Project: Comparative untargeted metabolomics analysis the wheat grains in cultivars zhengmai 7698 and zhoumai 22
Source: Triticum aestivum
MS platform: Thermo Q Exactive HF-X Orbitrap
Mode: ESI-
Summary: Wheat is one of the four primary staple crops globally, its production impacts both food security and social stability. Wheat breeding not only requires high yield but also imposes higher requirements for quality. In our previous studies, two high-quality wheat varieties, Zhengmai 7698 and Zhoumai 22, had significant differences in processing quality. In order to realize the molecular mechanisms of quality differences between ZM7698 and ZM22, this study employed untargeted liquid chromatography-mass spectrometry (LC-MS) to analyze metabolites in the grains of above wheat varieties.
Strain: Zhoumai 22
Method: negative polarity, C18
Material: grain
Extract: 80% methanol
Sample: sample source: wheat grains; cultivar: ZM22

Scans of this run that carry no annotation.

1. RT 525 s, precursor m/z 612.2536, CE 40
279.234: 100
300.980: 35
476.278: 78
544.266: 18

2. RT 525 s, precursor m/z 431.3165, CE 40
78.958: 47
96.969: 5
125.096: 2
152.995: 100
171.005: 3
431.316: 2

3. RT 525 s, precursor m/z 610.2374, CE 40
51.911: 6
78.954: 8
78.959: 31
152.995: 62
215.191: 100
300.991: 29
504.657: 9
542.249: 43

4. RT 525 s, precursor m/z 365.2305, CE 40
132.980: 6
160.977: 15
210.763: 4
215.106: 4
215.144: 17
215.183: 8
215.217: 4
221.007: 4
221.752: 7
228.967: 6
297.244: 100
300.992: 12
319.229: 8
365.230: 44

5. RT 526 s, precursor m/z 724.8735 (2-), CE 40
101.023: 11
112.984: 6
213.773: 100
235.081: 7
279.233: 31
280.238: 33
300.994: 30
397.136: 42
398.136: 32
403.692: 6
415.146: 6
416.153: 7
678.378: 19
841.990: 7

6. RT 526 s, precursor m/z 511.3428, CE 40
81.033: 18
102.956: 27
112.984: 8
123.044: 100
170.943: 3
238.931: 12
300.975: 10
301.017: 3
306.921: 6
343.298: 3
387.292: 6
511.344: 91

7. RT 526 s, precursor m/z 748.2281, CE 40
78.959: 26
112.986: 16
152.997: 15
203.798: 15
255.237: 55
279.238: 51
280.240: 33
281.250: 37
300.997: 100
544.275: 27
710.690: 27

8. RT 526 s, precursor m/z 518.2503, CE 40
51.916: 9
78.958: 43
120.128: 11
152.997: 36
156.882: 9
253.217: 62
300.997: 78
301.775: 9
331.233: 9
425.494: 9
450.263: 100

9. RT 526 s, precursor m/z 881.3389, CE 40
213.969: 100
213.996: 30
250.886: 7
300.967: 14
301.009: 22
349.030: 7
374.379: 9
573.162: 7
591.448: 7
813.319: 8

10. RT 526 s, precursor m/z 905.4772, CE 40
88.978: 12
213.944: 100
213.971: 84
300.989: 57

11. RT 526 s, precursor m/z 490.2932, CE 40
78.959: 19
152.997: 6
224.071: 10
265.217: 100
279.233: 38
300.990: 40
490.294: 73

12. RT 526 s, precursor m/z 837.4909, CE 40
59.007: 8
59.080: 8
279.234: 47
300.985: 100
331.838: 9
348.814: 10
712.776: 19

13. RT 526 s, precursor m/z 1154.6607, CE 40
117.908: 41
279.236: 100
300.972: 92
301.012: 91
325.746: 52
465.373: 46
476.287: 68
693.742: 52
1142.111: 52

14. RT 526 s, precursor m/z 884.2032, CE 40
71.021: 6
214.189: 100
241.880: 6
300.967: 12
301.009: 22
749.781: 7

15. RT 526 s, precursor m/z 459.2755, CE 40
80.097: 6
91.085: 5
98.000: 29
99.009: 22
135.046: 8
190.908: 5
262.860: 6
299.206: 16
300.979: 15
301.015: 6
327.239: 9
355.232: 11
399.218: 100
443.533: 7

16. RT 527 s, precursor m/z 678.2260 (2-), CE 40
101.023: 29
113.023: 17
119.033: 9
125.023: 16
152.995: 20
235.082: 17
279.233: 99
280.236: 97
300.984: 11
397.136: 100
398.139: 98
415.146: 35
416.149: 27
610.239: 18

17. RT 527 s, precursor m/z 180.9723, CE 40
71.013: 2
89.023: 2
101.023: 2
112.985: 100
166.026: 2

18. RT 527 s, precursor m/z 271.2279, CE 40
57.033: 5
71.050: 2
83.050: 1
84.021: 2
197.191: 2
202.993: 1
204.992: 1
223.207: 1
225.222: 28
235.207: 5
250.995: 1
253.217: 10
269.213: 4
271.228: 100

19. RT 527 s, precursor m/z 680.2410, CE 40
105.030: 6
112.986: 8
182.171: 7
213.843: 20
213.868: 100
279.233: 67
283.890: 7
300.992: 34
333.785: 6
346.419: 7
476.217: 10
476.280: 46
506.231: 6
544.272: 21

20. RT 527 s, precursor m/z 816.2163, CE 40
112.985: 20
157.826: 13
215.798: 39
215.824: 100
246.813: 14
300.998: 35
546.363: 13
617.799: 14

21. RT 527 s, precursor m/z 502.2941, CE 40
78.958: 19
152.996: 3
168.043: 3
224.069: 11
242.080: 2
277.217: 100
502.294: 59

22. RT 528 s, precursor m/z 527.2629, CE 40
98.001: 39
99.008: 46
116.022: 12
173.881: 13
299.205: 42
300.966: 30
301.007: 58
301.220: 28
342.246: 14
371.936: 14
399.219: 80
467.204: 100
481.259: 24
527.263: 99

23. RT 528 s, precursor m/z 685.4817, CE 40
67.033: 16
219.991: 15
255.236: 45
262.042: 17
279.234: 100
301.005: 57
449.868: 15
626.244: 18
685.483: 19

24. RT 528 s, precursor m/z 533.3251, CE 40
57.922: 3
81.034: 9
123.045: 17
159.085: 4
213.815: 55
213.840: 11
232.856: 4
233.043: 4
300.974: 12
301.015: 7
533.325: 100

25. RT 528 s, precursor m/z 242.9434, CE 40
118.965: 15
146.960: 73
160.976: 3
174.955: 100

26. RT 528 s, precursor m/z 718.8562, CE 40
174.957: 13
189.090: 10
191.836: 10
214.879: 100
214.904: 37
300.996: 43
585.516: 11
601.053: 13
648.114: 13

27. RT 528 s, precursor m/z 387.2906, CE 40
78.000: 1
80.965: 1
101.888: 1
112.984: 11
114.989: 6
124.064: 1
125.096: 2
180.975: 1
243.010: 1
300.997: 7
341.112: 2
366.996: 1
387.291: 100

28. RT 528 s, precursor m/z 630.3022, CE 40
87.062: 17
112.985: 29
188.234: 16
300.987: 100
407.294: 18
489.093: 21
533.599: 19

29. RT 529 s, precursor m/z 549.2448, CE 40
56.988: 8
99.008: 52
192.044: 9
299.207: 31
300.994: 66
301.222: 13
399.226: 12
421.199: 100
489.187: 85
507.129: 13
507.198: 48
549.248: 71

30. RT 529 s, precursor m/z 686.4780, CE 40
78.959: 24
152.997: 32
213.965: 89
213.992: 100
227.202: 79
279.236: 27
280.241: 20
286.776: 11
301.006: 40
686.478: 64

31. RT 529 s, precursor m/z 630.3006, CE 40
51.001: 26
112.985: 61
221.761: 34
300.947: 33
301.002: 100
471.017: 38

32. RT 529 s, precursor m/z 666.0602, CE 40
74.006: 3
74.010: 3
99.925: 4
109.933: 3
179.009: 3
184.040: 26
216.235: 12
216.261: 5
221.061: 6
248.048: 3
249.058: 2
301.007: 4
359.003: 3
666.061: 100

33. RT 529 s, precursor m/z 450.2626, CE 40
67.891: 6
78.958: 100
96.969: 8
144.078: 10
152.997: 27
171.006: 34
206.968: 6
215.184: 73
253.217: 85
300.999: 22

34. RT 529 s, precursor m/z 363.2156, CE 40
57.034: 5
59.013: 38
102.989: 4
108.991: 4
114.988: 18
130.983: 55
158.978: 100
169.100: 4
226.966: 39
295.228: 95
300.988: 19
302.990: 8
322.997: 6
363.214: 43

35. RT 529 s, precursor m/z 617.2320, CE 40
99.008: 40
208.092: 26
300.979: 100
342.825: 25
489.194: 30
549.251: 41

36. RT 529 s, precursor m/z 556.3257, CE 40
78.959: 13
111.921: 7
148.957: 17
225.223: 37
271.228: 100
300.993: 70
427.462: 8
485.400: 9
496.306: 52

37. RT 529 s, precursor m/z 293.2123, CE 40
62.011: 6
89.023: 75
92.995: 6
96.959: 100
123.910: 6
157.011: 46
221.156: 10
221.758: 8
223.805: 6
225.000: 7
225.189: 31
252.991: 11
272.998: 11

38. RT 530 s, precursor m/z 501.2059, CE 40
92.927: 17
112.984: 100
148.873: 16
206.897: 17
228.905: 16
260.840: 15
297.247: 65
300.966: 32
301.007: 95
365.231: 88

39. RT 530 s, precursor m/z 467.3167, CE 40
51.924: 3
81.034: 1
122.037: 2
135.045: 2
213.823: 22
262.998: 2
300.994: 7
301.217: 10
397.317: 4
399.218: 20
399.353: 1
423.327: 7
425.312: 4
467.317: 100

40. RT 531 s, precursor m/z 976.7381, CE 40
78.958: 18
152.997: 9
179.992: 5
255.234: 40
279.233: 100
300.985: 45
602.732: 6
709.829: 12
976.739: 68

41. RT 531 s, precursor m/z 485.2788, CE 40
53.920: 3
79.957: 6
90.909: 2
95.952: 2
96.959: 36
112.985: 2
122.976: 2
300.993: 10
349.242: 5
485.279: 100

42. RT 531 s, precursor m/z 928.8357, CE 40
97.696: 6
98.597: 6
111.671: 6
157.521: 6
213.746: 100
216.337: 6
264.524: 6
300.997: 29
352.439: 6
397.399: 6
473.866: 7

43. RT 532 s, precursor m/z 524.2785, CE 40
78.959: 42
89.119: 10
108.069: 10
112.986: 14
140.012: 16
196.040: 28
244.744: 13
283.247: 23
301.002: 76
327.234: 76
499.091: 12
524.280: 100

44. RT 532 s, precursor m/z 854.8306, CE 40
103.106: 14
190.111: 14
301.002: 100
413.683: 16
710.529: 20

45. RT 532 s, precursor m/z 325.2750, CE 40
170.005: 4
183.011: 91
184.021: 4
197.027: 27
198.038: 9
216.013: 5
230.027: 3
264.991: 5
270.883: 3
285.000: 3
300.986: 28
304.987: 5
307.267: 6
325.275: 100

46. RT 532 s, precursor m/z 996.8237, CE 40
86.898: 17
97.086: 16
102.025: 17
137.094: 16
194.843: 16
294.968: 17
300.977: 100
597.574: 19
650.025: 20
659.120: 21
667.421: 20
710.070: 44
728.065: 19
731.953: 19

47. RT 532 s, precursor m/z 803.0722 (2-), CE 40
168.042: 5
215.055: 4
255.234: 29
279.234: 65
280.236: 9
286.101: 4
300.985: 25
710.088: 7
742.540: 65
743.544: 12
756.076: 10
784.467: 5
803.072: 100
1034.286: 4

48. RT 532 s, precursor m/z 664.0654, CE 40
184.042: 19
300.992: 83
310.048: 11
576.212: 11
664.069: 100

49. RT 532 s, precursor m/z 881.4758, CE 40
67.986: 35
210.072: 37
300.982: 100
737.666: 53
816.842: 43

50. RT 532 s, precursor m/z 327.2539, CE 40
102.948: 27
146.039: 4
146.938: 31
185.009: 5
190.930: 20
238.996: 6
240.992: 6
259.001: 6
265.254: 33
286.998: 5
300.970: 22
301.013: 13
309.244: 40
327.255: 100

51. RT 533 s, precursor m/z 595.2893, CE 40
52.920: 4
78.958: 34
79.007: 4
96.969: 7
112.986: 8
152.995: 75
241.015: 17
279.233: 49
300.970: 15
301.012: 9
315.054: 7
595.290: 100

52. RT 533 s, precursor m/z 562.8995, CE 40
78.959: 5
112.986: 9
154.974: 4
222.963: 5
253.093: 14
254.100: 7
277.218: 20
279.233: 55
280.237: 100
281.242: 4
290.953: 6
300.996: 23
502.295: 25
516.342: 3

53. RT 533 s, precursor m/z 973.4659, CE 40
113.114: 16
218.203: 16
300.962: 32
301.003: 100
437.081: 17
710.291: 39

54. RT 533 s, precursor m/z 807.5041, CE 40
78.959: 32
87.107: 29
92.095: 24
93.118: 23
97.010: 27
257.735: 26
301.003: 100
447.135: 25
690.916: 29
779.474: 29

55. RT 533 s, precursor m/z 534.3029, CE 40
213.756: 19
213.790: 17
221.746: 43
221.769: 20
279.236: 35
300.992: 62
312.291: 100
325.683: 20

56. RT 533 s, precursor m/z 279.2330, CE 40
261.225: 1
279.233: 100

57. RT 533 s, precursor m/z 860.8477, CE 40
78.958: 26
115.102: 10
211.800: 10
216.080: 100
241.014: 11
279.236: 11
281.251: 13
287.053: 10
300.980: 19

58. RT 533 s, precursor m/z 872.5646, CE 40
112.986: 94
215.904: 66
300.982: 100
419.858: 58
728.418: 55

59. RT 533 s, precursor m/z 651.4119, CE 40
62.005: 19
114.896: 20
174.957: 36
217.994: 50
218.020: 100
218.808: 22
300.977: 37
301.011: 30
316.834: 24
398.198: 23
523.630: 28

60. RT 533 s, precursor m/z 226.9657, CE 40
86.993: 10
102.987: 14
114.988: 17
130.983: 73
140.996: 4
142.993: 8
158.978: 100
162.999: 5
178.994: 8
181.073: 4
206.990: 7
207.008: 4
214.124: 31
214.149: 4

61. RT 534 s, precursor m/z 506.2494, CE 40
78.959: 32
120.136: 9
152.996: 10
171.008: 9
213.787: 10
213.816: 26
213.858: 50
213.895: 8
221.757: 15
241.217: 100
279.233: 77
281.243: 10
300.997: 25
438.264: 99

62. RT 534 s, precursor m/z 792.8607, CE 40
112.986: 23
280.286: 14
301.002: 100
617.588: 15
710.231: 27
717.747: 14

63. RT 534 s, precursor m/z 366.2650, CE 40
74.024: 46
104.035: 8
197.249: 4
215.762: 10
215.788: 32
261.224: 5
265.874: 4
298.247: 24
300.980: 10
304.269: 12
318.248: 12
336.255: 25
339.002: 4
366.268: 100

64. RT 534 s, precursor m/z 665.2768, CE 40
143.846: 18
279.236: 16
301.001: 100
529.306: 30
575.381: 19

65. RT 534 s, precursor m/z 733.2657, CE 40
114.992: 20
132.906: 19
187.209: 17
275.696: 16
279.236: 19
300.986: 100
722.208: 19

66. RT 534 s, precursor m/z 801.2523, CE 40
72.963: 24
101.986: 22
165.801: 25
166.186: 21
215.176: 21
221.751: 47
300.986: 100
343.824: 24
673.006: 24

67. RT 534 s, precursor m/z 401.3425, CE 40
60.901: 3
97.906: 3
112.985: 15
162.949: 2
214.806: 32
216.926: 3
228.060: 3
300.982: 8
340.985: 4
401.344: 100

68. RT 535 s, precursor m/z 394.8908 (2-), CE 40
60.683: 9
62.436: 14
88.040: 12
102.948: 48
146.938: 87
152.997: 19
190.928: 100
214.003: 36
214.030: 85
258.918: 17
301.006: 25
326.192: 19
326.283: 9
476.804: 7

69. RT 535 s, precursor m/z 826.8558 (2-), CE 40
119.596: 8
195.726: 8
279.233: 100
300.975: 45
301.016: 19
304.416: 8
710.345: 15
766.540: 92

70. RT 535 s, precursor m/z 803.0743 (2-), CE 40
221.730: 8
221.751: 11
224.333: 5
255.233: 42
279.233: 95
288.703: 5
300.972: 12
301.014: 9
742.539: 84
743.553: 11
756.074: 5
803.072: 100
808.072: 5
1556.990: 5

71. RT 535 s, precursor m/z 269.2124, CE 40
89.998: 1
116.995: 2
132.980: 3
164.999: 2
200.998: 2
213.871: 2
213.892: 23
223.206: 11
225.224: 2
228.992: 5
240.991: 2
248.999: 5
251.204: 2
269.212: 100

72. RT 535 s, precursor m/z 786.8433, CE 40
168.100: 6
175.042: 6
213.850: 100
221.102: 6
225.819: 6
300.968: 13
301.009: 18
374.031: 8
463.181: 7
481.351: 6
591.270: 9
612.019: 6

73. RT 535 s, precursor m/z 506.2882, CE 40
78.958: 26
152.996: 12
196.039: 6
215.036: 59
226.053: 6
241.217: 48
278.223: 6
279.233: 100
280.238: 23
281.240: 29
300.981: 15
419.433: 5
438.263: 40
506.294: 87

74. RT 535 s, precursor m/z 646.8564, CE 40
186.854: 10
268.732: 11
274.193: 10
300.961: 22
301.003: 100

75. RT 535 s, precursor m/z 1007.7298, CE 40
279.233: 67
300.961: 17
301.002: 100
529.893: 12
711.001: 24

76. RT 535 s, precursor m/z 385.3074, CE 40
112.985: 100
180.972: 15
248.961: 14
385.308: 2

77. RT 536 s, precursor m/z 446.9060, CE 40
118.966: 3
146.960: 43
174.931: 2
174.955: 100
242.943: 45
300.994: 8
310.931: 8

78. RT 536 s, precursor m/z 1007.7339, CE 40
214.188: 100
214.214: 99
255.237: 23
279.234: 97
291.362: 13
301.001: 53
681.199: 15
690.857: 13
819.543: 18
1007.741: 44

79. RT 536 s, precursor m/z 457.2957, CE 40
109.065: 22
141.845: 18
152.996: 26
174.957: 29
214.113: 19
214.148: 31
214.185: 100
214.224: 36
221.750: 36
221.776: 22
301.003: 31
392.451: 19
395.301: 25
413.307: 76

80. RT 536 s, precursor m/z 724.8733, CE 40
112.985: 41
265.219: 21
300.966: 43
301.009: 100
346.039: 23
524.276: 28
710.653: 36

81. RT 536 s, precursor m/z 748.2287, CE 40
152.996: 27
215.274: 27
217.945: 19
255.234: 100
256.239: 36
279.238: 66
281.252: 78
282.256: 26
300.990: 69
448.192: 20
476.288: 33
491.383: 24

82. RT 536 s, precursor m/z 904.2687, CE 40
82.955: 63
87.993: 67
92.895: 67
112.986: 86
301.001: 100

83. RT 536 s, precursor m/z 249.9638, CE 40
95.131: 5
112.985: 97
113.988: 100
180.975: 5
181.978: 9
213.773: 82

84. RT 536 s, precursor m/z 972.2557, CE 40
70.062: 7
196.084: 7
214.889: 100
300.971: 14
301.011: 15
364.394: 7
767.588: 8

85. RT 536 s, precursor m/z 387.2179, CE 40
112.985: 53
114.990: 23
136.017: 12
173.062: 10
191.071: 61
217.051: 37
235.064: 11
300.973: 28
301.016: 16
328.209: 10
367.002: 9
369.213: 18
372.195: 100
387.222: 86

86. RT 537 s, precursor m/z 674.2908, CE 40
112.985: 38
221.742: 65
300.944: 41
301.002: 100
497.664: 34
621.919: 38

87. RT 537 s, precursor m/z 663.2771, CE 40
78.958: 28
152.996: 51
254.235: 17
279.237: 33
300.968: 61
301.012: 72
572.818: 19
595.288: 100

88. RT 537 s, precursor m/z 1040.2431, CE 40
90.010: 12
112.986: 15
300.981: 100
301.022: 27
386.163: 13
710.390: 32
710.509: 18

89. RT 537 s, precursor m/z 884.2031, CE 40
300.961: 38
301.003: 100
477.566: 17
478.079: 16
688.854: 18
710.417: 35
864.300: 21

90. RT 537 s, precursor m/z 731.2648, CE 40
112.150: 38
147.872: 37
152.997: 55
153.055: 39
165.839: 39
269.724: 40
279.237: 58
300.978: 100
393.234: 52
524.821: 47

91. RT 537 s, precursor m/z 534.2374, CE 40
51.953: 4
71.072: 4
78.958: 24
108.146: 4
140.012: 6
152.996: 7
172.942: 4
196.040: 16
279.233: 100
301.001: 41
312.291: 51
416.153: 5
476.278: 76
534.236: 58
